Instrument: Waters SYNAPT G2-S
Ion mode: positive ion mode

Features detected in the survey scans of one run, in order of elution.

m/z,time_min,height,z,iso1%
171.022,2.67,1.8e3,-,-
377.030,2.67,1.5e3,-,-
116.012,2.67,9.7e2,-,-
422.897,2.67,8.8e2,-,-
234.011,2.67,8.5e2,-,-
203.087,2.67,8.4e2,-,-
125.017,2.67,8.3e2,-,-
177.044,2.67,8.2e2,-,-
246.131,2.67,7.2e2,-,-
284.940,2.67,6.8e2,-,-
129.138,2.67,5.7e2,-,-
392.941,2.67,4.8e2,-,-
381.024,2.67,4.4e2,-,-
161.094,2.67,4.0e2,-,-
177.033,2.69,1.4e3,-,-
201.071,2.69,1.0e3,-,-
144.978,2.69,8.2e2,-,-
422.056,2.69,6.4e2,-,-
331.097,2.69,6.4e2,-,-
239.946,2.69,5.9e2,-,-
247.036,2.69,3.7e2,-,-
226.961,2.71,2.0e3,-,-
220.037,2.71,1.1e3,-,-
237.003,2.71,1.0e3,-,-
354.018,2.71,8.4e2,-,-
194.961,2.71,8.0e2,-,-
137.017,2.71,7.4e2,-,-
301.956,2.71,6.8e2,-,-
321.022,2.71,6.7e2,-,-
162.961,2.71,6.3e2,-,-
158.973,2.71,5.9e2,-,-
248.984,2.71,5.5e2,-,-
315.012,2.71,5.2e2,-,-
249.093,2.71,4.0e2,-,-
194.913,2.71,3.8e2,-,-
206.993,2.73,4.0e3,1,12
278.993,2.73,1.8e3,-,-
214.988,2.73,1.5e3,-,-
363.049,2.73,1.3e3,-,-
277.035,2.73,1.1e3,-,-
